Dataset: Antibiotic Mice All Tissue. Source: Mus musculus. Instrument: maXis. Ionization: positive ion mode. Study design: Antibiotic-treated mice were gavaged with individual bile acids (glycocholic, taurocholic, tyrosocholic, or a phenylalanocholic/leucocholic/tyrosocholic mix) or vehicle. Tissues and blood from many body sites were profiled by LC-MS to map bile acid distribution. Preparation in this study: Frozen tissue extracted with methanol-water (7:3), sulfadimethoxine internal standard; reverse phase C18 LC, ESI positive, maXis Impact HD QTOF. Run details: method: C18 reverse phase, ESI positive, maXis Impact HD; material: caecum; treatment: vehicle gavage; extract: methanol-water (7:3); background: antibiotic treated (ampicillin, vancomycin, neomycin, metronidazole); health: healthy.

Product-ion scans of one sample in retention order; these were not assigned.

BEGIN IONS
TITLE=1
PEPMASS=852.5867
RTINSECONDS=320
71.071 2
163.078 3
183.146 2
199.067 3
229.151 3
245.196 3
247.154 2
255.174 2
273.184 2
290.210 3
345.251 2
359.230 6
361.287 42
362.289 9
365.317 6
379.296 100
380.198 2
380.297 18
381.291 4
497.278 2
END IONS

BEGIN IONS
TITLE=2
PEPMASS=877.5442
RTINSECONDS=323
101.069 3
110.069 3
129.099 4
159.095 4
173.047 3
175.043 4
185.133 4
200.137 6
217.099 4
224.137 4
233.171 3
261.157 6
279.087 4
288.915 3
344.257 4
361.283 51
362.281 11
363.281 4
365.300 3
365.331 8
379.225 3
379.296 100
380.297 31
381.300 7
383.322 7
399.250 3
481.168 3
712.339 3
END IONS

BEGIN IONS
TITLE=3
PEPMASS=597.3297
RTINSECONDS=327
86.099 5
110.071 7
122.031 4
129.109 5
147.047 4
155.118 4
185.100 5
195.083 6
199.085 4
205.183 4
208.066 7
210.090 39
238.087 100
239.090 18
244.088 4
256.097 12
257.154 5
323.173 24
324.174 6
351.169 15
360.222 5
369.195 4
393.202 4
408.274 4
528.651 4
542.297 4
567.294 4
595.346 4
END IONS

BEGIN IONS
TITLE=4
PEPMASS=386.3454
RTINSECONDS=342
95.087 20
103.052 7
105.073 6
106.049 5
109.103 6
113.098 6
119.082 8
121.103 9
122.110 5
136.075 6
136.115 6
147.114 7
152.108 8
157.047 7
159.084 5
160.123 6
163.148 17
177.164 5
229.110 12
230.125 8
231.115 7
233.224 8
332.299 10
350.301 100
351.305 29
352.310 7
367.328 25
368.342 10
END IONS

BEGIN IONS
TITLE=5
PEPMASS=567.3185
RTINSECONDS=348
110.071 5
116.070 10
117.033 3
119.085 3
125.093 3
130.098 3
141.016 3
151.078 5
152.102 3
167.074 4
169.082 3
176.078 3
198.092 61
199.098 5
223.178 3
226.086 100
227.089 11
229.154 3
229.189 3
245.133 3
257.147 3
293.164 3
339.168 10
340.176 3
342.192 3
347.158 3
363.170 4
435.412 3
END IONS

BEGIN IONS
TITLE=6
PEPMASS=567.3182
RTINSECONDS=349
97.025 6
106.048 6
116.074 18
117.061 5
120.078 8
142.111 6
151.075 10
155.080 5
156.080 6
167.069 20
173.128 6
189.007 6
198.058 6
198.093 50
199.093 9
204.088 5
216.073 5
226.087 100
227.093 20
228.091 8
234.125 9
235.106 6
283.181 6
309.181 6
324.206 5
339.171 12
379.071 5
385.234 5
END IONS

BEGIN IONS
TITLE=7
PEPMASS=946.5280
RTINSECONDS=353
229.153 32
263.112 15
263.140 61
264.147 20
287.176 25
315.167 49
385.238 13
412.224 63
413.227 17
428.255 42
438.236 19
456.247 24
462.236 100
463.238 32
497.317 19
525.308 29
541.332 25
569.333 78
570.333 16
577.301 53
578.305 27
603.316 13
640.370 13
716.398 42
717.400 21
718.391 25
831.478 31
832.477 35
END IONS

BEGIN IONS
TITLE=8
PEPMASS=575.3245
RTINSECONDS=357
116.070 6
124.114 12
132.105 6
133.062 5
151.080 5
154.113 5
158.095 29
172.113 15
173.121 5
188.143 4
199.143 5
205.120 4
206.103 9
211.149 5
229.110 5
229.156 5
248.135 5
271.181 100
272.177 13
273.190 4
299.176 36
300.177 14
319.185 30
320.178 6
368.154 4
399.218 5
399.249 22
412.257 6
END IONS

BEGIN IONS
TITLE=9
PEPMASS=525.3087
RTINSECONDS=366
110.071 14
117.035 5
119.091 6
120.076 8
131.049 6
133.844 6
136.078 9
137.080 9
140.013 6
143.119 6
155.063 8
155.166 6
156.079 8
159.050 5
173.131 7
181.127 6
184.076 100
185.079 20
195.099 6
199.181 5
213.129 5
235.167 7
269.166 27
293.212 6
308.156 6
327.140 7
346.154 6
456.240 6
END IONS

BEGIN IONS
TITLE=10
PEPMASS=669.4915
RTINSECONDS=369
99.082 4
120.081 5
125.134 3
136.074 3
143.121 3
159.090 6
160.062 3
165.089 12
166.067 5
175.109 4
182.116 3
186.089 3
189.109 3
191.078 4
194.027 3
198.138 3
203.099 4
258.145 5
263.234 3
284.157 3
298.265 5
317.119 3
386.238 3
388.986 3
622.034 5
641.309 3
648.326 3
669.491 100
END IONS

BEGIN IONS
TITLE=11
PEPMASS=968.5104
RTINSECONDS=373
203.060 4
227.070 4
259.155 4
277.213 5
291.122 4
335.185 4
393.367 4
414.343 4
430.303 5
458.123 5
476.300 6
494.326 10
501.304 5
510.198 4
555.286 6
659.411 6
727.304 4
922.030 4
924.482 7
925.487 6
968.514 100
END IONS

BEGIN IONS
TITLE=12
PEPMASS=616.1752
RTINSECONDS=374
102.057 13
132.077 7
135.118 13
141.023 7
151.074 25
189.163 11
191.110 7
192.142 7
199.021 7
207.114 7
217.192 9
225.158 8
244.213 7
259.245 7
288.979 9
305.984 10
306.973 9
323.270 7
333.202 8
385.349 18
441.217 7
443.353 9
476.325 7
556.166 10
557.163 44
558.170 14
613.363 7
616.181 100
END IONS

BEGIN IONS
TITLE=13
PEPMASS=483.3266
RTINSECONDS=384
86.097 4
104.107 29
109.099 2
124.998 12
184.073 100
185.077 11
258.106 3
299.259 2
308.297 3
464.310 2
END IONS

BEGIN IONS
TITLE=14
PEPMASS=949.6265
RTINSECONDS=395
155.123 3
184.046 5
184.074 100
185.075 6
203.096 3
211.194 2
218.154 2
313.283 3
330.145 2
337.276 2
342.189 3
413.374 2
436.271 3
454.156 2
454.288 4
455.276 2
460.248 2
462.314 4
478.322 3
494.300 2
496.341 73
497.345 14
518.333 8
527.323 2
616.777 3
848.480 2
END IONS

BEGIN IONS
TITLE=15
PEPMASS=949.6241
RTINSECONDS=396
104.110 5
114.059 4
127.043 5
159.099 3
184.030 5
184.074 76
185.080 11
186.078 5
188.070 3
233.145 4
258.099 4
306.282 4
307.155 5
313.273 6
371.176 4
416.207 3
436.275 5
437.293 4
454.298 4
478.325 6
478.360 4
496.336 100
497.341 38
498.272 4
498.344 10
518.336 4
679.339 6
707.435 4
END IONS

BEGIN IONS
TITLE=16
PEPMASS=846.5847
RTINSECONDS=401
86.097 2
104.085 2
104.108 33
105.113 3
459.253 30
460.250 7
518.325 100
519.327 24
520.328 7
END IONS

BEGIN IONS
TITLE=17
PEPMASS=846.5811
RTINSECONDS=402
104.106 28
105.108 4
105.132 2
130.066 2
188.152 2
313.273 2
348.287 2
459.250 31
460.251 4
496.343 4
518.227 3
518.321 100
519.203 2
519.330 22
520.322 5
END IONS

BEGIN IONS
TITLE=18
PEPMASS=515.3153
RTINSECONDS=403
86.097 4
104.107 58
146.982 8
313.271 9
415.216 3
459.246 100
460.248 6
478.334 3
END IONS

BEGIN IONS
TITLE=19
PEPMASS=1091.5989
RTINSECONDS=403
104.106 6
105.108 3
184.071 10
185.078 4
219.134 3
289.231 4
327.178 3
439.263 3
439.314 5
478.324 9
480.286 3
496.343 100
497.349 23
498.035 3
498.359 6
518.327 37
519.318 11
520.320 3
522.361 6
739.307 3
804.338 4
1056.642 3
END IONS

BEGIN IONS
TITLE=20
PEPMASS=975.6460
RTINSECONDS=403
104.108 13
184.072 14
185.081 4
226.077 2
266.285 2
478.327 4
496.338 100
497.344 18
498.337 3
518.320 23
589.237 2
787.679 3
END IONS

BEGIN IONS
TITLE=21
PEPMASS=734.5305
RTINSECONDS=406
142.025 2
155.014 8
184.076 9
198.051 2
266.285 46
267.284 11
284.297 20
285.303 6
364.264 8
420.288 15
421.290 5
438.300 100
439.304 22
440.308 3
END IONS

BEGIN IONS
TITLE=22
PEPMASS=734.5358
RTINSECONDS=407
104.051 4
136.081 3
155.008 8
162.017 3
184.073 27
198.054 8
201.140 3
203.172 3
221.223 3
262.095 3
263.140 4
266.283 64
267.291 16
284.223 3
284.296 14
285.303 6
288.278 3
341.305 3
364.257 9
420.291 23
421.221 3
421.286 4
437.185 4
438.210 4
438.298 100
439.303 36
440.308 6
605.834 3
END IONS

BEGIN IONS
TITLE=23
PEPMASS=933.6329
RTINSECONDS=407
86.096 4
104.106 7
131.064 4
184.076 11
201.105 4
245.128 4
267.083 4
339.176 4
420.281 7
438.296 24
460.271 5
478.320 7
495.228 5
496.336 100
497.342 36
512.409 4
END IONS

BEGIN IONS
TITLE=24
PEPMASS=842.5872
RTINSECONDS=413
86.099 3
104.108 30
146.982 3
148.001 3
207.998 11
247.075 3
280.974 4
292.307 4
379.136 3
464.317 7
465.319 3
485.209 4
485.261 26
486.272 11
502.315 4
509.374 4
544.274 3
544.339 100
545.348 22
546.284 3
546.344 4
548.292 6
548.336 5
END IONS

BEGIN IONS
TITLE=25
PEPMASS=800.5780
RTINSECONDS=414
104.106 19
105.112 2
443.255 37
444.259 11
445.271 13
446.270 3
502.329 100
503.335 23
504.342 26
505.345 7
END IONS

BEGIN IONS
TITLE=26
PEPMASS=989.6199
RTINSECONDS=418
104.106 5
121.089 6
173.022 5
184.075 6
196.106 5
230.162 5
293.310 6
341.304 41
342.312 16
391.279 6
421.273 7
446.302 10
464.000 5
464.315 100
465.313 13
466.326 5
508.296 6
510.360 7
522.366 12
526.316 15
549.307 5
566.993 6
END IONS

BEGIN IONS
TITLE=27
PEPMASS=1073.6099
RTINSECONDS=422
341.303 8
359.143 6
464.311 16
506.371 8
507.378 6
508.390 5
526.305 12
530.282 5
546.356 6
548.196 6
548.298 100
548.374 37
549.309 18
549.388 9
571.313 8
881.711 5
END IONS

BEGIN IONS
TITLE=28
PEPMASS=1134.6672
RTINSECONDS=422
88.041 3
106.051 10
130.069 3
217.240 3
241.087 4
260.055 7
341.303 24
342.309 15
358.167 4
421.210 4
421.268 14
423.263 3
504.357 3
506.349 4
508.299 12
508.370 3
509.297 5
509.377 4
510.369 3
526.255 5
526.314 100
527.320 23
528.297 4
552.307 4
583.406 4
586.233 3
985.130 3
1088.882 4
END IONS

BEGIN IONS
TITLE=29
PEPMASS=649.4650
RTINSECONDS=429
95.046 4
110.069 4
149.137 3
151.075 4
160.117 5
177.095 4
181.156 3
195.978 4
225.148 5
243.209 3
296.232 5
303.079 4
335.215 15
336.226 5
337.229 10
342.299 3
349.278 4
470.330 4
471.345 7
649.464 100
END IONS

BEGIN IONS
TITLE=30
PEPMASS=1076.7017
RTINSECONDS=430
184.070 5
216.064 4
332.914 5
341.309 30
342.300 5
464.321 17
465.326 7
482.324 100
483.330 34
505.294 5
548.297 5
731.203 6
END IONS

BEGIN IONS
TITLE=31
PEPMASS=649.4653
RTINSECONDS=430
116.077 6
130.078 4
138.136 3
163.097 4
185.164 4
199.074 3
202.056 4
240.053 3
249.128 4
259.201 4
263.225 4
289.182 4
335.221 14
337.230 10
471.345 7
538.247 3
649.467 100
END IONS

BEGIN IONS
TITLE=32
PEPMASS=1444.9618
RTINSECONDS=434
312.342 3
341.306 3
482.327 100
483.329 28
485.270 2
504.308 7
524.380 2
963.642 22
964.648 9
END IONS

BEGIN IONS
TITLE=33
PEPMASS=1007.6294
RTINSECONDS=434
104.106 3
184.072 73
185.080 9
218.077 3
341.304 13
342.313 3
386.353 4
441.265 3
443.260 3
465.314 3
482.324 22
483.330 7
487.263 4
504.311 9
506.366 3
524.371 100
524.556 3
525.323 4
525.374 20
526.294 15
526.372 8
527.318 4
546.329 3
546.380 4
END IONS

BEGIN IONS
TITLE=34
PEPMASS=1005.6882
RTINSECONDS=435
104.097 3
131.108 2
184.072 62
185.080 11
243.133 3
271.164 2
341.301 7
342.301 4
342.329 2
438.270 2
464.326 2
482.324 22
483.335 3
488.292 2
504.316 4
506.310 2
506.343 2
522.368 3
524.374 100
525.373 29
526.289 17
526.382 3
546.359 6
799.385 3
END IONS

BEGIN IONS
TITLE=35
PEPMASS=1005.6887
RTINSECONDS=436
87.100 3
104.101 4
184.073 56
186.076 4
209.078 3
226.017 3
300.131 3
341.307 8
462.279 3
464.318 3
482.322 14
483.333 5
504.305 3
506.360 3
524.371 100
525.376 27
526.301 5
526.371 4
546.356 3
END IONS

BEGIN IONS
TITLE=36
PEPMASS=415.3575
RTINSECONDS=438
86.100 7
105.070 5
123.079 4
138.134 5
145.106 5
151.076 100
152.081 16
159.080 7
160.077 4
176.083 7
177.088 11
191.109 17
198.037 4
215.181 5
280.327 5
END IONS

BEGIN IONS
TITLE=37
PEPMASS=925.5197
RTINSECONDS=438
211.048 12
214.109 5
251.119 5
337.272 100
338.228 7
338.279 42
339.269 5
390.309 6
482.302 5
483.307 6
546.349 11
END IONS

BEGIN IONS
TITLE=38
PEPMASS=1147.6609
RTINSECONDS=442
184.072 6
506.357 2
524.372 100
525.373 22
526.368 6
546.357 11
547.361 3
1147.662 2
END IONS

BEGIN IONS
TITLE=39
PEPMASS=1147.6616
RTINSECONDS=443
104.106 4
184.072 10
488.288 3
506.374 5
524.375 100
525.375 37
526.374 4
546.348 10
547.355 9
1072.559 2
END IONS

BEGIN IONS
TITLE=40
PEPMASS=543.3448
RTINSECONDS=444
86.093 3
104.107 51
146.982 6
341.302 4
355.323 3
487.284 100
488.288 7
END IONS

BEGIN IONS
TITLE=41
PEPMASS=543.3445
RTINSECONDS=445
104.108 39
146.981 10
341.304 2
355.318 4
356.330 2
487.197 4
487.279 100
488.283 7
END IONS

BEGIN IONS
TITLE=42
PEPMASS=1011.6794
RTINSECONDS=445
104.108 14
184.077 5
185.075 5
325.135 6
465.139 5
466.340 5
504.252 5
524.375 16
525.370 18
546.354 100
547.357 29
548.365 5
END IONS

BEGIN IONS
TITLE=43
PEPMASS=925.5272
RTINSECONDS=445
180.099 5
211.108 5
252.267 4
337.274 100
338.277 25
340.283 6
430.286 6
466.334 5
473.258 9
487.292 11
488.308 9
491.190 5
495.241 4
524.372 6
546.353 13
547.357 9
553.229 6
761.438 5
922.031 5
END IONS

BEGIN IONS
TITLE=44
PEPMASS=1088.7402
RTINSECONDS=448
203.138 2
271.946 3
366.158 3
392.286 4
423.285 6
448.333 5
449.311 3
466.244 5
466.328 100
467.335 22
468.344 8
485.380 2
524.370 20
525.383 4
546.315 4
546.355 8
547.256 2
606.241 2
620.248 2
645.393 2
1052.500 2
END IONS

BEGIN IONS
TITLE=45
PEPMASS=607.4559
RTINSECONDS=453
79.056 3
97.099 3
104.107 3
109.105 2
123.044 4
138.138 2
141.016 2
151.074 5
157.048 2
161.133 4
164.998 2
165.091 100
166.096 12
175.077 2
184.076 13
184.155 2
205.120 5
262.229 2
289.108 2
293.215 4
337.235 43
338.087 2
338.237 10
339.241 5
413.379 2
419.362 2
425.400 3
607.458 98
END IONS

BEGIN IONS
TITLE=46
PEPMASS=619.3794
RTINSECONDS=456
142.026 6
165.092 24
167.999 6
181.159 6
191.962 6
204.983 6
287.950 7
289.943 9
290.931 10
291.934 17
331.960 16
333.945 9
351.955 7
353.956 6
393.976 23
413.971 16
415.977 26
416.957 6
443.345 8
455.986 12
457.976 7
475.988 16
477.010 9
477.993 36
478.987 7
540.008 100
541.008 13
558.014 24
END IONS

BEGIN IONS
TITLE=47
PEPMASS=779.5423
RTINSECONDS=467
146.980 2
184.073 11
401.268 100
402.274 20
403.277 5
599.487 3
END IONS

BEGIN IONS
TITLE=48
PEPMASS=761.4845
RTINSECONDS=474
184.073 100
185.074 6
664.451 2
761.480 39
END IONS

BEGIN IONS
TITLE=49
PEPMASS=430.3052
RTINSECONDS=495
77.037 3
81.071 2
95.086 3
97.064 2
103.056 12
104.059 3
107.045 4
109.101 2
120.081 100
121.061 2
121.082 5
121.102 2
135.083 2
149.061 8
161.061 2
166.061 2
166.087 15
167.094 3
241.270 2
251.187 2
275.046 2
END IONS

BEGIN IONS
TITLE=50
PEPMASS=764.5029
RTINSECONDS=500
184.075 100
185.079 11
666.447 7
707.500 3
760.582 3
764.498 47
END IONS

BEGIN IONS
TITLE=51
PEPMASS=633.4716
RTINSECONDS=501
101.074 7
119.074 6
125.083 5
157.108 7
173.093 10
197.156 5
256.110 6
319.227 12
335.232 5
337.240 8
353.197 7
353.242 13
354.251 5
522.402 5
631.460 19
633.474 100
END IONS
